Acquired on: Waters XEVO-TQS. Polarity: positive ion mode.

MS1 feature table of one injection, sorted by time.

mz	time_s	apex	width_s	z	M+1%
534.669	38	6.9e6	54	-	-
473.986	38	6.8e6	25	-	-
528.076	38	6.8e6	19	-	-
683.618	44	6.4e6	28	-	-
496.006	47	7.1e6	19	-	-
181.175	60	6.8e6	16	-	-
164.914	63	6.6e6	13	-	-
180.855	66	6.1e6	13	-	-
753.258	66	6.0e6	13	-	-
149.932	66	5.2e6	13	-	-
798.575	95	7.1e6	22	-	-
513.737	101	7.0e6	19	-	-
555.152	104	7.1e6	16	-	-
562.578	104	7.1e6	44	-	-
683.938	104	6.4e6	19	-	-
268.242	111	7.1e6	16	-	-
555.024	117	6.4e6	19	-	-
488.453	117	6.4e6	38	-	-
518.026	127	6.9e6	28	-	-
606.488	130	6.9e6	54	-	-
561.937	139	6.7e6	35	-	-
445.757	152	7.0e6	22	-	-
555.152	161	7.0e6	28	-	-
540.878	187	6.8e6	25	-	-
628.635	231	6.9e6	19	-	-
326.626	240	5.9e6	28	-	-
460.095	240	5.8e6	16	-	-
528.332	247	6.6e6	41	-	-
181.111	247	6.5e6	35	-	-
687.139	247	6.0e6	25	-	-
555.216	250	6.6e6	28	-	-
622.682	253	6.7e6	44	-	-
599.191	256	7.1e6	28	-	-
141.930	256	6.8e6	70	-	-
555.024	256	6.5e6	41	-	-
511.049	256	6.4e6	22	-	-
686.947	256	6.2e6	32	-	-
599.255	259	7.0e6	35	-	-
643.037	259	6.5e6	16	-	-
540.750	263	6.8e6	41	-	-
141.866	266	6.2e6	41	-	-
166.002	269	6.9e6	60	-	-
141.802	269	6.6e6	25	-	-
665.696	272	6.7e6	16	-	-
142.058	275	7.2e6	28	-	-
540.622	275	6.8e6	76	-	-
474.114	275	6.4e6	28	-	-
182.968	275	5.9e6	35	-	-
516.618	282	7.0e6	28	-	-
528.460	285	5.9e6	32	-	-
562.129	294	6.9e6	41	-	-
628.251	294	6.4e6	79	-	-
516.234	301	6.7e6	25	-	-
608.472	301	6.0e6	32	-	-
584.725	304	6.6e6	85	-	-
606.168	307	6.2e6	32	-	-
584.661	310	6.8e6	38	-	-
141.994	310	5.9e6	19	-	-
183.160	310	5.6e6	32	-	-
608.280	313	6.8e6	13	-	-
623.067	316	6.8e6	35	-	-
518.474	316	6.6e6	41	-	-
528.332	323	6.0e6	44	-	-
754.602	332	6.6e6	19	-	-
711.398	332	6.6e6	47	-	-
583.893	332	6.1e6	19	-	-
583.957	335	6.9e6	66	-	-
584.021	335	6.7e6	19	-	-
666.784	335	6.7e6	32	-	-
584.789	339	6.9e6	44	-	-
652.254	339	6.2e6	35	-	-
141.994	342	7.0e6	32	-	-
798.703	345	7.1e6	139	-	-
562.065	345	6.8e6	47	-	-
474.498	345	6.2e6	54	-	-
540.814	345	6.2e6	41	-	-
606.168	348	6.7e6	44	-	-
622.875	348	5.8e6	22	-	-
608.344	351	6.8e6	41	-	-
142.058	351	6.6e6	41	-	-
579.028	354	6.0e6	54	-	-
149.804	358	6.5e6	38	-	-
496.262	358	6.1e6	51	-	-
388.528	361	6.8e6	136	-	-
139.817	364	6.8e6	35	-	-
326.049	367	7.1e6	92	-	-
709.541	370	6.8e6	19	-	-
623.002	370	6.6e6	38	-	-
516.490	370	5.9e6	28	-	-
666.784	373	6.9e6	22	-	-
539.982	376	7.0e6	44	-	-
623.259	376	5.7e6	25	-	-
473.922	380	6.0e6	32	-	-
652.254	380	5.9e6	22	-	-
564.370	383	7.1e6	57	-	-
608.280	383	7.0e6	54	-	-
628.315	383	7.0e6	70	-	-
650.270	383	6.4e6	19	-	-
798.831	383	5.8e6	25	-	-
667.296	383	5.7e6	25	-	-
